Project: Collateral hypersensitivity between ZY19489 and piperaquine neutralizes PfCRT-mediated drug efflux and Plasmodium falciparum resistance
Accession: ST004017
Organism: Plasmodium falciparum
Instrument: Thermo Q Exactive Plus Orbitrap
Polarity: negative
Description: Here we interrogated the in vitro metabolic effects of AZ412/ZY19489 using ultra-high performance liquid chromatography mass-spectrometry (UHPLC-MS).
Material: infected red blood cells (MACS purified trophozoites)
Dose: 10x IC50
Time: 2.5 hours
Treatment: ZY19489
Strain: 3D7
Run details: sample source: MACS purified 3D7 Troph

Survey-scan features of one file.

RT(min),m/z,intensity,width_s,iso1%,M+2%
0.02,87.045,4.7e6,5,-,-
0.11,143.108,7.3e5,7,-,-
0.13,87.045,3.6e6,3,-,-
0.14,141.092,9.8e5,7,-,-
0.16,141.017,1.1e6,7,-,-
0.24,87.045,3.2e6,5,-,-
0.28,87.045,3.8e6,4,-,-
0.31,141.017,1.0e6,7,-,-
0.38,87.045,3.6e6,5,-,-
0.38,157.124,3.0e6,19,-,-
0.40,87.045,3.4e6,4,-,-
0.47,87.045,3.2e6,4,-,-
0.55,157.124,2.8e6,6,-,-
0.62,87.045,3.3e6,3,-,-
0.62,157.124,2.7e6,4,-,-
0.64,87.045,3.6e6,4,-,-
0.68,141.017,1.1e6,32,-,-
0.69,141.092,9.7e5,397,-,-
0.69,156.103,8.8e5,291,-,-
0.71,87.045,3.3e6,12,-,-
0.79,157.124,2.7e6,5,-,-
0.82,157.124,2.6e6,5,-,-
1.03,141.017,2.4e7,4,-,-
1.08,87.045,3.3e6,4,-,-
1.13,141.017,2.9e7,7,5,1
1.15,223.020,6.9e6,15,7,1
1.15,305.024,6.0e6,13,10,2
1.15,87.045,3.8e6,3,-,-
1.15,387.027,3.5e6,11,11,2
1.15,469.030,1.9e6,9,11,3
1.15,320.998,1.5e6,12,9,7
1.15,156.991,1.3e6,18,-,-
1.15,403.001,1.2e6,11,12,6
1.15,551.033,1.2e6,8,13,3
1.15,485.004,8.9e5,9,11,-
1.15,567.008,7.2e5,8,14,6
1.15,633.037,6.4e5,8,15,4
1.16,141.017,3.1e7,5,0,1
1.16,157.124,2.5e6,22,-,-
1.18,87.045,3.2e6,16,-,-
1.29,145.062,1.4e6,2,-,-
1.30,131.046,7.3e5,4,6,-
1.33,383.162,6.3e5,4,13,5
1.34,237.092,3.8e7,5,9,4
1.35,475.191,4.6e6,6,16,8
1.37,417.156,3.9e6,8,15,2
1.39,419.172,7.7e6,7,16,4
1.40,181.072,1.1e7,7,7,1
1.40,179.056,3.2e6,8,6,1
1.40,239.078,1.8e6,8,10,2
1.40,241.093,9.4e5,7,10,-
1.44,87.045,2.9e6,6,-,-
1.48,114.056,7.6e5,6,6,-
1.52,195.088,6.6e5,6,8,-
1.53,87.045,2.6e6,4,-,-
1.55,116.072,6.7e5,19,-,-
1.58,140.012,1.4e6,6,-,-
1.59,141.017,1.7e6,15,5,1
1.60,87.045,2.9e6,3,-,-
1.62,157.124,3.0e6,26,-,-
1.63,242.080,2.7e6,13,8,-
1.63,140.012,1.6e6,9,-,-
1.63,168.043,6.5e5,13,4,-
1.64,87.045,3.4e6,4,-,-
1.64,121.030,1.0e6,414,-,-
1.77,141.017,1.1e6,111,-,-
1.81,157.124,2.6e6,11,-,-
1.84,87.045,3.0e6,8,-,-
1.87,87.045,3.2e6,3,-,-
1.89,87.045,3.0e6,4,-,-
1.92,87.045,2.9e6,3,-,-
2.09,87.045,3.0e6,9,-,-
2.09,157.124,2.6e6,9,-,-
2.12,87.045,2.6e6,3,-,-
2.17,157.124,2.3e6,4,-,-
2.20,87.045,2.8e6,3,-,-
2.51,157.124,3.0e6,20,-,-
2.51,157.087,7.9e5,419,-,-
2.54,87.045,3.3e6,3,-,-
2.63,87.045,2.6e6,4,-,-
2.65,87.045,3.1e6,3,-,-
2.71,157.124,2.5e6,4,-,-
2.72,87.045,2.9e6,4,-,-
2.80,87.045,3.1e6,12,-,-
2.80,157.124,2.8e6,7,-,-
2.86,157.124,2.6e6,3,-,-
2.87,87.045,2.7e6,3,-,-
2.87,130.088,1.4e6,26,-,-
2.89,157.124,2.8e6,3,-,-
2.89,130.088,1.4e6,4,10,-
2.99,157.124,2.6e6,3,-,-
3.01,87.045,3.0e6,3,-,-
3.02,157.124,2.7e6,3,-,-
3.19,157.124,2.8e6,13,-,-
3.23,87.045,2.9e6,9,-,-
3.24,87.045,3.1e6,2,-,-
3.24,135.032,7.3e5,16,6,-
3.43,87.045,2.4e6,4,-,-
3.47,146.046,1.8e6,3,-,-
3.58,146.046,1.5e7,5,-,-
3.58,87.045,2.6e6,2,-,-
3.63,146.046,2.0e7,4,0,1
3.63,147.049,1.2e6,11,2,-
3.64,315.082,6.4e5,12,11,-
3.67,87.045,2.6e6,5,-,-
3.69,146.046,2.0e7,6,-,-
3.70,87.045,2.6e6,2,-,-
3.74,157.124,2.5e6,3,-,-
3.77,157.124,2.8e6,6,-,-
3.92,87.045,2.8e6,15,-,-
4.02,157.124,2.7e6,16,-,-
4.13,132.030,1.3e6,4,-,-
4.18,132.030,1.9e6,3,-,-
4.21,87.045,2.3e6,4,-,-
4.23,157.124,2.7e6,9,-,-
4.26,132.030,2.5e6,13,5,1
4.31,157.124,2.7e6,4,-,-
4.39,87.045,2.3e6,3,-,-
4.40,157.124,2.7e6,6,-,-
4.44,87.045,2.6e6,4,-,-
4.48,157.124,2.8e6,5,-,-
4.49,87.045,2.9e6,4,-,-
4.52,157.124,2.7e6,10,-,-
4.54,87.045,2.6e6,3,-,-
4.68,157.124,2.9e6,16,-,-
4.68,87.045,2.5e6,5,-,-
4.93,157.124,2.6e6,7,-,-
4.95,87.045,2.8e6,9,-,-
5.13,157.124,2.9e6,9,-,-
5.23,156.103,6.9e5,21,-,-
5.39,157.124,3.1e6,31,-,-
5.74,157.124,3.2e6,19,-,-
5.74,171.103,1.1e6,427,-,-
5.74,156.103,7.6e5,75,-,-
6.01,157.124,2.9e6,4,-,-
6.05,87.045,2.8e6,3,-,-
6.08,87.045,2.1e6,4,-,-
6.19,87.045,2.4e6,5,-,-
6.25,87.045,2.0e6,4,-,-
6.29,157.124,2.5e6,28,-,-
6.42,87.045,2.1e6,13,-,-
6.50,141.017,8.9e5,7,-,-
6.56,164.072,1.6e6,8,11,-
6.58,141.017,9.6e5,4,-,-
6.69,157.124,2.2e6,6,-,-
6.69,87.045,1.8e6,6,-,-
6.77,141.017,1.3e6,8,-,-
6.82,195.051,1.1e6,6,7,2
6.83,157.124,2.1e6,4,-,-
6.89,157.124,2.0e6,8,-,-
6.90,87.045,1.7e6,15,-,-
6.92,445.054,8.6e5,8,10,2
6.98,141.017,1.5e6,13,-,-
7.00,141.017,1.6e6,3,-,-
7.03,141.017,1.5e6,3,-,-
7.08,141.017,1.6e6,4,-,-
7.10,87.045,1.5e6,6,-,-
7.15,157.124,1.8e6,4,-,-
7.15,141.017,1.7e6,5,-,-
7.15,217.003,7.8e5,44,7,-
7.20,141.017,1.7e6,7,4,-
7.21,96.970,6.9e5,2,-,-
7.25,96.970,4.3e6,2,-,-
7.26,96.970,6.5e6,2,-,-
7.28,96.970,1.4e7,2,-,-
7.28,160.936,6.4e5,28,-,-
7.30,196.895,1.0e6,3,-,-
7.31,87.045,1.9e6,10,-,-
7.31,116.929,8.3e5,208,-,-
7.33,96.970,2.7e7,5,-,-
7.35,87.045,1.3e6,4,-,-
7.35,488.879,1.2e6,8,-,-
7.35,194.947,2.9e7,10,0,2
7.35,96.970,2.8e7,2,0,-
7.35,292.924,1.5e7,8,0,2
7.35,176.936,6.4e6,10,-,-
7.35,390.901,4.4e6,8,1,3
7.35,140.977,8.7e5,16,-,-
7.40,96.970,2.1e7,5,-,-
7.51,141.017,1.5e6,4,-,-
7.52,357.000,8.3e5,6,7,3
7.53,259.023,2.5e6,6,7,2
7.53,87.045,1.7e6,4,-,-
7.54,217.003,6.3e5,9,8,-
7.58,87.045,2.3e6,20,-,-
7.59,153.016,6.4e5,10,-,-
7.64,141.017,2.3e6,11,4,1
7.65,121.030,1.2e6,20,-,-
7.65,89.024,1.1e6,10,-,-
7.67,141.017,2.3e6,3,5,1
7.74,134.895,8.6e5,13,-,-
7.75,289.034,1.4e6,6,8,2
7.75,197.808,1.1e6,12,2,46
7.75,195.811,8.9e5,13,-,-
7.75,146.046,7.2e5,5,5,-
7.85,256.161,1.0e6,7,13,69
7.86,200.098,1.9e6,11,9,68
7.89,89.024,3.9e6,2,-,-
7.90,89.024,7.0e6,2,-,-
7.93,89.024,2.1e7,2,3,1
7.93,187.042,2.0e6,4,7,1
7.93,135.027,1.4e6,6,4,60
7.93,115.021,1.2e6,6,3,-
7.94,89.024,2.1e7,2,3,1
7.97,89.024,2.0e7,5,-,-
7.97,171.007,1.6e6,7,3,-
7.97,201.039,7.2e5,5,7,20
7.98,141.017,1.7e6,6,-,-
8.03,87.045,2.2e6,8,-,-
8.03,128.036,1.5e6,3,6,-
8.05,141.017,2.3e6,4,-,-
8.11,141.017,2.5e6,3,-,-
8.18,87.045,2.3e6,3,-,-
8.19,159.103,1.6e6,126,-,-
8.20,171.103,8.9e5,126,-,-
8.27,141.017,2.9e6,12,-,-
8.27,157.087,7.3e5,146,-,-
8.30,157.124,2.0e6,72,-,-
8.41,89.024,1.2e6,4,-,-
8.44,87.045,2.5e6,17,-,-
8.45,141.092,6.3e5,198,-,-
8.53,89.024,1.1e6,9,-,-
8.59,155.072,6.3e5,126,-,-
8.60,103.040,6.3e5,94,-,-
8.64,89.024,1.0e6,18,-,-
8.67,157.124,2.1e6,20,-,-
8.69,306.077,7.7e5,8,11,5
8.74,141.017,3.2e6,29,-,-
8.74,157.124,2.0e6,3,-,-
8.87,87.045,2.5e6,14,-,-
8.87,157.124,1.9e6,3,-,-
8.92,89.024,8.2e5,13,-,-
8.95,157.124,2.0e6,4,-,-
9.05,157.124,2.0e6,6,-,-
9.15,157.124,2.0e6,5,-,-
9.15,89.024,8.0e5,5,-,-
9.19,87.045,2.4e6,3,-,-
9.36,157.124,2.0e6,10,-,-
9.42,157.124,2.0e6,4,-,-
9.47,218.140,8.4e5,106,10,-
9.48,89.024,7.7e5,4,-,-
9.51,141.017,3.2e6,27,-,-
9.51,87.045,3.0e6,20,-,-
9.51,157.124,2.3e6,7,-,-
9.59,157.124,1.4e6,12,-,-
9.59,159.103,8.6e5,11,-,-
9.66,141.017,1.4e6,2,-,-
9.70,141.017,1.4e6,3,-,-
9.78,157.124,1.4e6,7,-,-
9.82,662.104,3.3e6,9,25,5
9.82,255.234,6.3e5,7,-,-
9.92,157.124,1.4e6,7,-,-
9.97,157.124,1.5e6,5,-,-
9.97,141.017,1.4e6,5,-,-
10.04,157.124,1.5e6,3,-,-
10.04,141.017,1.4e6,5,-,-
10.04,159.103,9.1e5,30,-,-
10.23,157.124,1.5e6,10,-,-
10.30,157.124,1.6e6,4,-,-
10.30,141.017,1.5e6,13,-,-
10.31,214.182,6.6e5,5,-,-
10.37,157.124,1.5e6,4,-,-
10.43,157.124,1.5e6,3,-,-
10.43,214.182,7.2e5,5,-,-
10.44,159.103,9.8e5,19,-,-
10.60,157.124,1.5e6,9,-,-
10.63,214.182,8.3e5,12,-,-
10.68,141.017,1.6e6,3,-,-
10.68,157.124,1.5e6,3,-,-
10.74,141.017,1.6e6,3,-,-
10.74,255.234,7.3e5,114,-,-
10.83,157.124,1.4e6,4,-,-
10.84,159.103,1.0e6,21,-,-
10.84,214.182,1.0e6,15,14,-
10.92,157.124,1.5e6,5,-,-
10.92,159.103,1.0e6,5,-,-
10.92,214.182,9.8e5,21,-,-
10.96,141.017,1.6e6,10,-,-
10.98,157.124,1.4e6,4,-,-
11.15,141.017,1.8e6,16,-,-
11.24,347.041,8.3e5,7,12,2
11.25,157.124,1.4e6,13,-,-
11.39,141.017,1.7e6,21,-,-
11.39,157.124,1.4e6,6,-,-
11.39,159.103,1.1e6,44,-,-
11.48,157.124,1.4e6,3,-,-
11.58,157.124,1.4e6,10,-,-
11.59,218.140,7.8e5,79,-,-
11.61,317.059,9.5e5,7,10,4
11.71,159.103,1.1e6,25,-,-
11.73,157.124,1.4e6,4,-,-
11.74,217.004,9.7e5,5,-,-
11.76,141.017,1.9e6,10,-,-
11.76,346.057,6.3e5,6,10,-
11.82,157.124,1.2e6,7,-,-
11.83,217.004,2.6e6,7,6,1
11.83,117.020,6.5e5,3,-,-
11.83,202.988,6.4e5,11,6,2
11.88,117.020,1.4e6,3,5,1
11.90,117.020,1.4e6,6,5,1
11.91,141.017,1.7e6,8,-,-
12.13,233.104,7.8e5,68,-,-
12.15,141.017,1.5e6,8,-,-
12.16,157.124,1.2e6,7,-,-
12.16,159.103,1.0e6,13,-,-
12.22,141.017,1.5e6,3,-,-
12.23,217.004,1.1e6,4,-,-
12.23,157.124,1.1e6,4,-,-
12.26,141.017,1.4e6,6,-,-
12.36,157.124,1.1e6,5,-,-
12.41,141.017,1.5e6,11,-,-
12.59,159.103,1.1e6,17,-,-
12.64,141.017,1.4e6,2,-,-
12.65,157.124,1.1e6,5,-,-
12.68,141.017,1.5e6,9,-,-
12.68,218.140,1.1e6,61,11,-
12.73,157.124,1.1e6,6,-,-
12.78,218.140,9.6e5,32,-,-
12.83,141.017,1.6e6,5,-,-
12.90,159.103,1.2e6,20,-,-
12.90,157.124,1.1e6,23,-,-
12.96,159.103,1.2e6,20,-,-
12.97,141.017,1.7e6,5,-,-
13.05,141.017,1.8e6,10,-,-
13.09,191.093,1.2e6,15,9,1
13.09,133.015,1.1e6,3,-,-
13.12,133.015,5.7e6,3,-,-
13.16,133.015,6.9e6,5,5,1
13.16,247.025,8.2e5,7,5,9
13.17,141.017,1.7e6,5,-,-
13.30,141.017,1.6e6,11,-,-
13.30,214.182,8.1e5,82,-,-
13.30,217.004,6.4e5,8,-,-
13.39,611.147,4.2e6,7,24,8
13.45,217.004,6.8e5,5,-,-
13.50,141.017,1.6e6,17,-,-
13.50,157.124,1.2e6,23,-,-
13.50,218.140,7.7e5,3,-,-
13.50,217.004,7.2e5,4,-,-
13.55,145.015,1.0e6,2,-,-
13.59,145.015,2.8e6,3,6,1
13.61,145.015,3.0e6,5,6,1
13.61,157.124,1.1e6,5,-,-
13.61,129.020,6.8e5,6,7,-
13.68,157.124,1.0e6,19,-,-
13.71,218.140,8.1e5,28,-,-
13.72,217.004,7.2e5,14,-,-
13.75,191.093,3.3e6,10,9,1
13.82,141.017,1.6e6,9,-,-
13.82,217.004,7.3e5,6,-,-
13.82,157.087,6.5e5,71,-,-
13.87,565.050,1.7e6,7,17,4
13.90,141.017,1.3e6,3,-,-
13.92,606.076,9.3e5,7,19,5
13.92,191.093,7.9e5,4,-,-
13.93,338.990,1.2e6,6,7,3
13.95,210.983,7.3e5,4,-,-
13.98,156.946,1.5e7,5,-,-
13.99,184.986,7.1e6,7,3,2
13.99,536.915,6.8e5,6,5,-
14.00,360.951,3.9e6,6,4,2
14.01,174.957,1.2e8,6,1,1
14.01,350.922,5.9e7,9,2,2
14.01,526.886,2.7e7,8,4,3
14.01,702.851,7.7e6,6,6,3
14.01,358.907,2.6e6,8,3,2
14.01,374.880,2.6e6,8,3,2
14.01,200.954,1.8e6,6,-,-
14.01,878.816,1.3e6,6,8,4
14.01,550.844,1.1e6,7,4,4
14.01,534.872,8.4e5,9,-,-
14.01,726.809,8.4e5,6,7,6
14.01,790.833,8.2e5,6,10,-
14.01,357.911,6.3e5,9,-,-
14.04,156.946,1.3e7,9,-,-
14.12,403.833,6.8e5,29,-,-
14.15,157.124,9.4e5,26,-,-
14.15,191.020,7.6e5,15,8,6
14.19,174.957,4.3e7,2,-,-
14.22,302.046,6.7e5,6,12,-
14.24,194.928,5.0e6,3,-,-
14.26,272.925,5.2e6,7,1,4
14.26,214.182,1.3e6,11,13,-
14.26,448.890,1.2e6,6,2,4
14.26,173.083,8.3e5,4,-,-
14.27,246.063,8.3e5,5,10,-
14.29,298.071,6.6e5,7,10,-
14.30,264.943,7.3e5,2,5,8
14.31,155.072,2.9e6,4,-,-
14.32,264.943,1.2e6,4,3,5
14.32,173.083,9.3e5,4,-,-
14.35,166.976,1.4e6,4,3,-
14.36,165.020,1.1e6,4,9,-
14.38,111.082,1.0e6,10,8,-
14.39,155.072,4.3e6,9,9,1
14.39,173.083,1.5e6,4,8,-
14.40,218.140,8.2e5,27,-,-
14.40,131.072,8.1e5,7,7,-
14.43,156.946,2.3e6,7,-,-
14.48,426.024,1.3e6,6,11,2
